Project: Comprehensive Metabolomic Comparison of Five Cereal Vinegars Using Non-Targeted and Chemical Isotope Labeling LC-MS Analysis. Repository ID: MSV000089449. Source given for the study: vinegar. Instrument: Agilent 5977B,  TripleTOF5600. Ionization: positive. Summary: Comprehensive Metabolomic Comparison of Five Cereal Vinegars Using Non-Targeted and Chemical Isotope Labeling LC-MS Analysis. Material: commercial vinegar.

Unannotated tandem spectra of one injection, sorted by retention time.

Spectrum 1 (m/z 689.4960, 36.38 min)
256.8178 | 11
433.2780 | 28
559.4575 | 100

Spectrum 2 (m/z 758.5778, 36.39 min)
147.0682 | 14
207.0382 | 26
221.0790 | 51
265.0196 | 9
281.0577 | 35
326.9508 | 21
326.9713 | 42
340.9853 | 42
341.0244 | 21
411.2914 | 23
415.0320 | 47
429.0801 | 60
503.0697 | 39
503.1030 | 100
503.1361 | 80
514.4063 | 52
544.6128 | 40
633.4293 | 58
758.5742 | 48

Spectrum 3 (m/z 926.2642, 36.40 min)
198.2147 | 62
341.0156 | 63
343.0081 | 21
355.0534 | 43
355.0807 | 54
356.0764 | 100
371.1058 | 34
372.0947 | 44
373.1122 | 11
430.0967 | 47
926.2724 | 69

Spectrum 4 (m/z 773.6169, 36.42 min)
221.0821 | 10
369.1048 | 3
369.1279 | 6
773.6188 | 100

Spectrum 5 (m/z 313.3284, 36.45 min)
57.0730 | 4
69.0700 | 20
71.0840 | 4
80.9480 | 25
82.9463 | 5
91.0574 | 7
93.0668 | 8
148.0840 | 3
313.3328 | 100

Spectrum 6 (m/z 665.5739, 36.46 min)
115.0848 | 23
328.0735 | 19
351.2986 | 100
384.1388 | 42
497.2751 | 24
507.3697 | 96

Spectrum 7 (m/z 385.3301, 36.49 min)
55.0569 | 26
57.0715 | 14
69.0725 | 10
71.0882 | 8
79.0523 | 13
83.0900 | 8
85.1055 | 17
95.0879 | 12
101.0580 | 17
111.0432 | 41
129.0528 | 31
174.0130 | 16
185.1317 | 8
233.2294 | 14
255.2969 | 19
304.3086 | 16
313.0965 | 11
322.3084 | 22
322.3237 | 11
324.3177 | 11
339.3351 | 100
339.3534 | 78

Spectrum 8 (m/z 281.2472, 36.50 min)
55.0564 | 6
57.0730 | 22
149.0249 | 27
150.0318 | 100
151.0309 | 91
167.0718 | 10
191.0064 | 10
202.0429 | 11
203.0513 | 74

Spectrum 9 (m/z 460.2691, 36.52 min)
69.0355 | 12
83.0526 | 6
91.0564 | 5
107.0854 | 26
119.0839 | 100
135.0794 | 34
281.1186 | 9
281.1387 | 15
295.1180 | 6
415.2059 | 90
460.2747 | 15

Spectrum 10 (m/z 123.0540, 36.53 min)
50.0189 | 5
51.0243 | 42
53.0417 | 28
55.9321 | 15
55.9379 | 5
65.0394 | 31
66.0486 | 24
77.0366 | 83
78.0317 | 23
78.0385 | 17
79.0528 | 58
80.0474 | 17
81.9340 | 12
95.0631 | 13
106.0640 | 100
106.0751 | 13
107.0698 | 44
108.0703 | 14
123.0505 | 22

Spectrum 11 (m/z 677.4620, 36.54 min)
489.3450 | 32
677.4671 | 100

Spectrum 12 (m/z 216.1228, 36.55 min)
69.0586 | 16
70.0623 | 16
70.0709 | 13
84.0832 | 9
86.0981 | 25
92.9022 | 9
126.0876 | 20
128.0743 | 4
128.1039 | 14
133.9318 | 15
150.0866 | 16
170.1098 | 12
198.1075 | 85
198.1186 | 63
216.1254 | 100

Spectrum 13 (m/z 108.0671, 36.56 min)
50.0204 | 3
51.0245 | 11
52.0223 | 8
53.0077 | 5
65.0388 | 53
66.0461 | 49
67.0454 | 15
67.0580 | 9
77.0372 | 15
78.0342 | 4
79.0491 | 12
79.0596 | 6
80.0516 | 13
91.0399 | 2
91.0513 | 4
92.0462 | 20
92.0530 | 7
93.0563 | 100
106.0624 | 12

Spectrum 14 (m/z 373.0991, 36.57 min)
250.9958 | 32
266.9945 | 100

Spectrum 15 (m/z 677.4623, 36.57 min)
109.1012 | 2
377.3109 | 3
489.3469 | 4
677.4588 | 100

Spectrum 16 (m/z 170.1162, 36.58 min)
50.0194 | 10
51.0286 | 10
55.0554 | 8
92.0474 | 5
93.0602 | 100
123.0654 | 16
128.0648 | 12

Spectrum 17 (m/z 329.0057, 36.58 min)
80.9508 | 4
80.9730 | 15
82.9463 | 4
98.9853 | 100
139.0144 | 14
174.9890 | 6

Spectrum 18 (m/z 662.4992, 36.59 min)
80.9482 | 7
136.0621 | 82
662.4998 | 100

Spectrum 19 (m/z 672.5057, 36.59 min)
80.9419 | 5
227.1281 | 33
399.2372 | 41
399.2879 | 12
483.3666 | 100
637.4436 | 37
637.4634 | 41
672.5129 | 15

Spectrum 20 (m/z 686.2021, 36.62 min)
73.0469 | 6
207.0195 | 10
207.0362 | 2
221.0809 | 8
282.0457 | 6
283.0527 | 3
295.0949 | 24
341.0199 | 68
343.0110 | 24
343.0353 | 3
355.0706 | 26
356.0718 | 3
357.0669 | 23
402.9637 | 10
430.0929 | 25
431.0954 | 100
686.2037 | 92

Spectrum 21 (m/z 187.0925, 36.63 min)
59.9315 | 100
60.9407 | 28
76.9322 | 9
86.9444 | 6
87.9368 | 50
100.9572 | 92
116.9469 | 6
117.9647 | 10
128.9640 | 3
143.0734 | 11
145.9536 | 4
158.0987 | 11
170.1063 | 31
172.0963 | 12

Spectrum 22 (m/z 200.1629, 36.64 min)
55.0203 | 74
55.0572 | 44
84.0814 | 82
86.0623 | 74
98.0592 | 20
113.0830 | 42
154.1566 | 99
156.1024 | 50
157.0826 | 100
182.1284 | 27
184.1097 | 54

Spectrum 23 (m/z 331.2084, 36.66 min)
80.9742 | 25
98.9872 | 100

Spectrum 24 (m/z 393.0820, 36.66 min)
71.0882 | 8
149.0217 | 70
150.0295 | 100

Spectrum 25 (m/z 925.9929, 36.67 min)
198.2208 | 66
199.2185 | 100

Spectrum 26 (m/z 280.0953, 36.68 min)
53.0446 | 3
57.0729 | 4
58.0731 | 4
65.0413 | 3
66.0443 | 4
77.0400 | 2
78.0463 | 3
93.0317 | 19
94.0393 | 6
121.0272 | 12
122.0282 | 6
122.0386 | 6
128.0591 | 3
149.0239 | 81
150.0277 | 100
153.0685 | 6
171.0378 | 6
173.0501 | 10
184.0368 | 7
201.0497 | 33
202.0473 | 62
280.0969 | 98

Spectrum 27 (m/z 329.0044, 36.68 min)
80.9517 | 8
80.9701 | 12
98.9853 | 100
174.9945 | 12

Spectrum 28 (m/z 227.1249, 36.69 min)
77.0413 | 6
127.0590 | 4
154.0689 | 18
181.0766 | 100
209.0697 | 5

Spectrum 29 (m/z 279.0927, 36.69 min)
65.0408 | 5
77.0405 | 5
93.0353 | 3
121.0292 | 8
133.0186 | 2
149.0231 | 100
171.0342 | 2
173.0512 | 5
183.0367 | 5
201.0457 | 41
279.0914 | 41

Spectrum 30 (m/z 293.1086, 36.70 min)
65.0433 | 7
91.0554 | 56
149.0273 | 16
183.0407 | 4
201.0515 | 22
202.0679 | 8
293.1070 | 100
